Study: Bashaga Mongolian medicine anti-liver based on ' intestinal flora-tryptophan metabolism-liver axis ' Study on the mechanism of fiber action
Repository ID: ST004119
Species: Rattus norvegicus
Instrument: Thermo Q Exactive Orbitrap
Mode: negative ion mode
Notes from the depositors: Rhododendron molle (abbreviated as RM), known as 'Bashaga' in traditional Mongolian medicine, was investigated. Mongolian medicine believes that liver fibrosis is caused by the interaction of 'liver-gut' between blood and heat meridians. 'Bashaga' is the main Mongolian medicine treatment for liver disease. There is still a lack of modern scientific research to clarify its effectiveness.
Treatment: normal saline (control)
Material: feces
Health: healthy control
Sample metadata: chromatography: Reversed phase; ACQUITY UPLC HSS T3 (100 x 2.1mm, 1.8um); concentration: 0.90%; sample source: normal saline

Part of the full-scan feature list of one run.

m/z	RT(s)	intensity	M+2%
357.2648	347	4.4e4	-
551.2684	347	4.1e4	-
553.3744	347	3.9e4	-
510.3506	347	3.3e4	-
282.8411	347	3.1e4	-
509.2581	347	2.4e4	-
505.3537	349	3.0e5	-
495.3332	349	2.6e5	-
423.1879	349	2.5e5	-
461.3276	349	1.5e5	-
487.3275	349	1.3e5	-
171.0191	349	1.1e5	-
483.2756	349	6.4e4	-
129.0545	349	3.5e4	-
539.2163	349	3.2e4	-
332.1736	349	3.1e4	-
492.7707	349	1.8e4	-
491.2102	351	4.1e5	-
487.1739	351	3.6e5	-
459.2733	351	3.3e5	-
541.3151	351	2.5e5	-
598.1915	351	2.2e5	-
653.2379	351	1.6e5	-
621.4003	351	1.6e5	-
534.1923	351	1.4e5	-
427.2622	351	1.2e5	-
537.2157	351	8.9e4	-
743.3335	351	8.8e4	-
508.2008	351	7.4e4	-
554.1235	351	7.2e4	-
516.1499	351	7.0e4	-
637.1399	351	6.4e4	-
287.2229	351	6.4e4	-
559.1976	351	5.7e4	-
539.2685	351	4.8e4	-
549.2522	351	4.3e4	-
351.1839	351	1.9e4	-
524.1715	354	3.1e5	-
492.2344	354	2.6e5	-
468.2731	354	2.2e5	-
487.3434	354	1.8e5	-
531.2996	354	9.5e4	-
474.2627	354	6.8e4	-
344.8646	354	2.2e4	-
509.2246	356	1.5e5	-
417.2286	356	1.3e5	-
320.8862	356	1.0e5	-
424.2769	356	7.3e4	-
479.3739	356	6.8e4	-
337.8766	356	6.2e4	-
147.9167	356	4.0e4	-
831.4225	356	3.6e4	-
538.3469	356	3.2e4	-
247.8984	356	2.5e4	-
389.2005	358	4.2e5	-
377.2695	358	2.3e5	-
543.3360	358	1.1e5	-
341.2331	358	9.3e4	-
465.2312	358	6.5e4	-
357.2284	358	5.2e4	-
295.1914	358	5.0e4	-
433.2959	358	4.6e4	-
192.9582	358	3.3e4	-
351.2176	358	3.3e4	-
465.2855	358	2.6e4	-
485.3273	360	4.2e5	-
521.3485	360	1.0e5	-
499.3078	360	7.8e4	-
471.3450	360	6.2e4	-
177.0913	360	3.2e4	-
145.9406	360	3.1e4	-
436.2470	362	2.9e5	-
343.2852	362	1.5e5	-
643.3236	362	1.1e5	-
196.9058	362	1.0e5	-
537.3435	362	1.0e5	-
368.2806	362	9.4e4	-
626.3330	362	8.4e4	-
146.0237	362	6.2e4	-
508.3347	362	5.5e4	-
246.8948	362	4.7e4	-
571.3279	362	4.4e4	-
231.8943	362	3.2e4	-
164.9263	362	3.1e4	-
407.3281	364	3.3e5	-
265.2174	364	1.8e5	-
469.2963	364	1.8e5	-
474.2625	364	1.5e5	-
241.8859	364	7.6e4	-
353.8487	364	6.6e4	-
241.8885	364	5.7e4	-
191.9312	364	5.0e4	-
503.3014	364	4.9e4	-
554.7183	364	4.3e4	-
495.3126	364	4.0e4	-
413.2546	364	3.4e4	-
480.3787	364	3.3e4	-
241.7983	364	1.6e4	-
538.1876	367	2.4e5	-
506.2499	367	2.0e5	-
523.2404	367	1.5e5	-
249.1132	367	9.7e4	-
423.2754	367	9.4e4	-
569.3127	367	7.2e4	-
659.3181	367	6.6e4	-
311.1687	367	6.1e4	-
527.3040	367	5.5e4	-
541.3745	367	5.0e4	-
482.7891	367	3.7e4	-
469.3165	367	3.6e4	-
210.9494	367	3.6e4	-
231.9434	367	3.6e4	-
179.9354	367	3.3e4	-
209.0662	367	3.2e4	-
476.3100	367	3.0e4	-
411.2749	367	1.6e4	-
305.1759	369	4.8e5	-
523.3093	369	3.4e5	-
195.1747	369	2.7e5	-
363.2178	369	2.1e5	-
562.3148	369	1.6e5	-
411.1473	369	1.2e5	-
511.2742	369	1.2e5	-
379.2103	369	9.5e4	-
283.1915	369	8.1e4	-
463.3433	369	8.0e4	-
413.1628	369	7.1e4	-
421.1902	369	6.3e4	-
216.8836	369	4.8e4	-
479.3011	369	4.1e4	-
436.0872	369	3.6e4	-
387.2540	371	1.5e5	-
433.2595	371	1.2e5	-
251.8457	371	1.1e5	-
223.1335	371	8.8e4	-
475.3433	371	8.3e4	-
939.4951	371	8.3e4	-
333.2072	371	6.6e4	-
190.0138	371	6.1e4	-
338.8592	371	6.1e4	-
381.2263	371	5.9e4	-
287.7985	371	5.9e4	-
405.2310	371	4.4e4	-
276.8679	371	4.2e4	-
559.3851	371	4.1e4	-
339.2539	371	4.0e4	-
498.7837	371	2.9e4	-
197.9056	371	2.4e4	-
209.9184	371	1.7e4	-
388.3070	373	2.5e5	-
445.2962	373	1.7e5	-
125.8720	373	1.6e5	-
417.2647	373	7.4e4	-
257.2121	373	3.7e4	-
322.8509	373	3.5e4	-
251.2014	373	3.1e4	-
207.9180	375	4.8e5	-
102.9474	375	4.1e5	-
621.4005	375	4.0e5	-
193.9100	375	3.4e5	-
163.9278	375	2.6e5	-
459.3120	375	2.2e5	-
331.1916	375	2.1e5	-
249.8487	375	1.8e5	-
295.1549	375	1.7e5	-
314.8175	375	1.5e5	-
503.3379	375	1.2e5	-
144.9422	375	1.1e5	-
377.2098	375	9.2e4	-
211.9207	375	7.1e4	-
163.8460	375	6.9e4	-
222.9130	375	5.9e4	-
180.8302	375	5.0e4	-
353.2334	375	4.5e4	-
159.8591	375	4.0e4	-
229.9156	375	4.0e4	-
407.2109	375	3.8e4	-
424.7835	375	3.4e4	-
195.8951	375	3.0e4	-
455.3168	377	4.7e5	-
307.8560	377	2.5e5	-
447.3117	377	2.4e5	-
468.2365	377	2.0e5	-
215.1646	377	1.5e5	-
639.4474	377	1.3e5	-
501.3432	377	1.2e5	-
405.1953	377	1.1e5	-
362.8754	377	1.1e5	-
509.2523	377	1.0e5	-
470.2583	377	9.1e4	-
342.8439	377	8.5e4	-
325.8540	377	7.5e4	-
288.1218	377	6.2e4	-
158.9775	377	5.9e4	-
168.9306	377	5.3e4	-
472.8334	377	4.1e4	-
419.2436	377	3.8e4	-
196.9020	377	2.9e4	-
207.1021	377	1.9e4	-
309.2071	380	1.8e5	-
